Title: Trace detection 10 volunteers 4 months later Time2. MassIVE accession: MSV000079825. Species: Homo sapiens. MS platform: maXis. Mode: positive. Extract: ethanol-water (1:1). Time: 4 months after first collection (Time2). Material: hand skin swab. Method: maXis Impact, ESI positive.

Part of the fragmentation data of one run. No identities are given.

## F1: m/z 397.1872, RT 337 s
**main peaks** 89.0599 / 111.0860 / 194.0711 / 195.0927 / 201.0953 / 219.2096 / 265.1539 / 281.1744 / 296.2862 / 315.1310 / 315.1656 / 325.2150 / 331.7146 / 333.1438 / 333.2442 / 334.1113 / 335.1645 / 337.1194 / 342.2176 / 351.1528 / 355.1835 / 369.1580 / 375.1673 / 383.1736 / 395.1715 / 395.2342 / 395.2842 / 395.6860

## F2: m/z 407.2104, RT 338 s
**main peaks** 189.1017 / 288.1148 / 299.0641 / 310.2947 / 321.1621 / 327.2500 / 328.2565 / 353.1461 / 361.2291 / 367.3599 / 371.2457 / 376.3281 / 405.2189 / 407.2046
**other peaks** 111.1175 / 151.0789 / 222.9857 / 283.1938 / 329.2469 / 329.2567 / 330.3677 / 337.1120 / 338.1066 / 350.3413 / 353.1199 / 368.1958 / 369.1396 / 405.2682

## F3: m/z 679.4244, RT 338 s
**main peaks** 164.1487 / 203.0446 / 225.1335 / 233.1256 / 236.1039 / 243.1463 / 266.1497 / 312.7113 / 337.1054 / 365.1389 / 370.2685 / 381.2431 / 423.1676 / 425.1134 / 453.2966 / 474.6958 / 489.1744 / 520.2540 / 543.5791 / 575.3651 / 579.2145 / 619.3395 / 619.3891 / 668.3040 / 676.3283 / 677.3478 / 677.3883 / 679.4235

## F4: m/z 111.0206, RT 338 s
**main peaks** 79.0152 / 82.0188 / 95.0299 / 97.0328 / 99.0923 / 100.0097 / 109.0170

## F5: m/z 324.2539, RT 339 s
**main peaks** 109.1084 / 137.0978 / 142.9415 / 145.0442 / 151.0494 / 154.0285 / 165.1547 / 168.0962 / 172.9430 / 207.1343 / 215.1970 / 230.9275 / 241.2413 / 252.2101 / 266.2047 / 267.1212 / 267.2644 / 277.1342 / 281.0942 / 322.1677

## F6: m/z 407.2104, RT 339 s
**main peaks** 89.0598 / 135.0571 / 147.1249 / 159.9783 / 161.0979 / 184.0750 / 239.1562 / 249.1348 / 279.2254 / 283.0261 / 291.1561 / 315.2255 / 327.2516 / 327.2967 / 328.2536 / 358.3208 / 361.2212 / 363.6841 / 372.6733 / 376.3291 / 377.6924 / 387.1482 / 389.2356 / 393.1917 / 393.3496 / 395.1674 / 405.1399 / 405.6969

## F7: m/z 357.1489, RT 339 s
**main peaks** 81.0681 / 91.0562 / 119.0826 / 139.1421 / 238.9378 / 245.0771 / 278.2850 / 299.1396 / 309.1036 / 313.1792 / 326.2421 / 355.2246 / 357.1492
**other peaks** 123.1189 / 137.1351 / 188.0985 / 197.1131 / 211.2245 / 262.2483 / 263.0864 / 297.2528 / 314.1945 / 316.1307 / 333.1696 / 336.1477 / 341.2314 / 341.2939 / 355.1541

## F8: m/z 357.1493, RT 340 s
**main peaks** 355.1588 / 357.1497
**other peaks** 91.0531 / 109.9895 / 123.0350 / 123.1167 / 135.1174 / 136.9185 / 139.0717 / 140.0781 / 142.9370 / 148.8877 / 157.0867 / 189.1591 / 212.2092 / 227.0607 / 244.2337 / 247.1004 / 275.2029 / 285.1093 / 288.9328 / 313.1831 / 313.7504 / 314.1894 / 332.2001 / 333.1953 / 355.2045 / 355.2585

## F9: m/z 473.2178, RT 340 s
**main peaks** 351.1283 / 369.1431 / 387.1544 / 405.1607 / 423.1711 / 428.1760 / 473.2162
**other peaks** 85.1024 / 119.0848 / 237.0037 / 240.9814 / 282.2835 / 333.1734 / 347.1985 / 367.1520 / 385.1488 / 388.1530 / 393.3225 / 394.3163 / 404.7076 / 406.1658 / 407.1588 / 410.1689 / 423.2360 / 423.4531 / 424.1820 / 429.1756 / 447.1775

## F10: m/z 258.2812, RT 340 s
**main peaks** 129.0609 / 138.1368 / 157.0517 / 217.0668 / 219.1183 / 239.2025 / 240.2649 / 258.2803
**other peaks** 105.0719 / 169.1015 / 200.1988 / 202.1154 / 203.2119 / 241.1982 / 241.2724

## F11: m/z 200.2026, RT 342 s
**main peaks** 88.0759 / 200.2006
**other peaks** 88.0916 / 96.0844 / 102.0914 / 111.0777 / 116.1126 / 128.9570 / 139.1188 / 149.0894 / 155.1100 / 158.1562 / 159.0736 / 160.9441 / 167.0556 / 171.2019 / 183.1773 / 194.1433 / 195.0901

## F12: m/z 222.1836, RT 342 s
**main peaks** 202.0732 / 213.0569 / 222.1825

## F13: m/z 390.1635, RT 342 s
**main peaks** 129.1311 / 195.1596 / 217.0465 / 241.1523 / 253.2008 / 261.1669 / 261.2055 / 269.1867 / 282.1701 / 285.1802 / 287.1935 / 305.2038 / 322.2075 / 344.0428 / 345.1696 / 348.6577 / 349.1421 / 350.1409 / 351.1574 / 367.1487 / 368.1490 / 369.2049 / 378.7263 / 383.7157 / 385.1556 / 385.9411 / 387.1619 / 388.2827

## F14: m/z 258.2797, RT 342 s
**main peaks** 81.0718 / 99.0845 / 180.0714 / 199.8613 / 218.0886 / 219.1155 / 221.1855 / 222.8670 / 230.2056 / 240.2661 / 258.2818
**other peaks** 219.1892 / 243.1558 / 252.2168

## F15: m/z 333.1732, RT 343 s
**main peaks** 141.1661 / 149.0699 / 152.0982 / 171.1055 / 219.1680 / 227.0578 / 253.2153 / 254.2154 / 254.2816 / 255.2187 / 258.1138 / 267.1540 / 272.1345 / 273.1894 / 288.1385 / 289.1461 / 291.1462 / 291.1836 / 292.1931 / 313.1812 / 315.2010 / 319.1246 / 331.1423 / 331.1894 / 331.2365 / 331.2835
**other peaks** 255.3109 / 292.1250

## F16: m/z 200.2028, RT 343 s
**main peaks** 104.9271 / 156.1328 / 159.9759 / 167.0504 / 176.0664 / 192.1159 / 200.2009

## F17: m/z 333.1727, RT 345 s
**main peaks** 149.0553 / 152.0761 / 159.0182 / 162.1378 / 219.1771 / 227.0606 / 244.0688 / 252.0143 / 253.0991 / 253.2132 / 253.2543 / 256.1032 / 261.0251 / 279.1091 / 291.2241 / 294.2069 / 310.6628 / 311.1576 / 313.2781 / 320.1527 / 330.2662
**other peaks** 146.0214

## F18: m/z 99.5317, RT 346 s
**main peaks** 82.0117 / 88.0056 / 88.0224 / 97.0309

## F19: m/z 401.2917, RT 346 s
**main peaks** 296.2957 / 297.2987 / 399.3600
**other peaks** 239.2386 / 298.3021 / 401.2867

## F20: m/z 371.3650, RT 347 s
**main peaks** 90.0929 / 136.1210 / 147.0647 / 156.1502 / 167.9751 / 192.0938 / 213.1463 / 225.0440 / 251.0927 / 253.2545 / 263.2422 / 268.2653 / 269.2465 / 279.0760 / 282.2763 / 283.2752 / 311.1853 / 312.1908 / 314.3112 / 323.9136 / 332.6652 / 341.2097 / 346.2055 / 351.1891 / 351.2470 / 355.2426 / 369.1856 / 369.3439

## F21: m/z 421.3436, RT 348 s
**main peaks** 126.0536 / 141.1663 / 142.9324 / 155.1027 / 192.1410 / 259.1223 / 293.2285 / 296.2953 / 318.2755 / 319.2790 / 320.2962 / 321.2974 / 336.1740 / 361.1464 / 363.3375 / 364.3365 / 375.1717 / 388.7340 / 419.2052 / 419.3927 / 421.3411
**other peaks** 85.1044 / 181.1226 / 199.1305 / 296.1770 / 339.1812 / 361.2031 / 391.1864

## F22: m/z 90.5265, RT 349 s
**main peaks** 79.0169 / 88.0077 / 88.0238

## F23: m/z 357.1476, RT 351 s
**main peaks** 82.9463 / 89.0620 / 90.0678 / 97.1017 / 107.0721 / 109.1004 / 125.0960 / 135.1200 / 147.1134 / 165.1706 / 167.9678 / 171.1423 / 187.0297 / 188.1209 / 192.8812 / 199.1336 / 217.1476 / 219.1601 / 263.0910 / 275.1508 / 277.2710 / 296.2977 / 297.2050 / 344.6675 / 344.9521 / 355.1599 / 355.2070 / 357.1502

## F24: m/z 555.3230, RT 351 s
**main peaks** 162.9859 / 207.1436 / 207.7943 / 227.1324 / 233.1000 / 250.9199 / 265.1384 / 289.1555 / 290.1674 / 298.1294 / 307.1776 / 332.2196 / 356.8067 / 370.7177 / 377.2025 / 385.1797 / 394.2672 / 397.3080 / 473.3451 / 477.2848 / 494.3614 / 520.4188 / 544.2211 / 546.3030 / 550.8945 / 552.3454 / 553.2794 / 553.3812

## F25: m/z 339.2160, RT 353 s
**main peaks** 121.1012 / 161.0602 / 193.1158 / 209.0955 / 236.1222 / 256.9832 / 272.1213 / 294.8185 / 296.2960 / 297.2119 / 309.1249 / 312.2435 / 317.1686 / 317.2395 / 322.2421 / 337.1064 / 337.2325 / 339.2148
**other peaks** 163.1405 / 229.1016 / 265.8155 / 296.7763 / 297.0815 / 327.0769

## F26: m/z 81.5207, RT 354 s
**main peaks** 79.0185 / 79.0717 / 79.3480

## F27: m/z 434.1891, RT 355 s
**main peaks** 141.9853 / 148.0388 / 187.0572 / 212.7516 / 225.1500 / 244.1744 / 269.1743 / 287.1917 / 297.2390 / 313.1969 / 322.2034 / 331.2105 / 331.2491 / 332.1060 / 349.2148 / 350.2383 / 355.2170 / 373.1382 / 393.1581 / 393.7167 / 394.1709 / 411.1791 / 412.1783 / 412.2128 / 413.1265 / 418.7928 / 426.7477 / 432.2596

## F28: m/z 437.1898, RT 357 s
**main peaks** 98.9755 / 107.0910 / 113.0306 / 131.0856 / 141.0550 / 173.0819 / 181.0849 / 215.1476 / 225.1546 / 243.1700 / 249.1413 / 261.1602 / 270.1774 / 289.1631 / 341.2649 / 356.2310 / 357.2302 / 375.2444 / 376.2395 / 377.2558 / 390.2065 / 397.7832 / 403.1559 / 421.2129 / 434.7611 / 435.2411 / 435.2726 / 437.1858

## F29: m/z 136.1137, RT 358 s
**main peaks** 136.1123
**other peaks** 134.1014

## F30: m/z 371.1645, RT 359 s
**main peaks** 95.0861 / 109.0986 / 136.0745 / 196.0808 / 206.1904 / 256.1416 / 268.2643 / 269.2791 / 288.1891 / 371.1629
**other peaks** 149.1404 / 158.9957 / 217.1431 / 223.1313 / 241.1674 / 270.2958 / 279.0760 / 282.2721 / 295.2526 / 298.1287 / 328.1973 / 330.1941 / 343.0982 / 347.2155 / 347.8701 / 353.2733 / 368.0889 / 369.2582
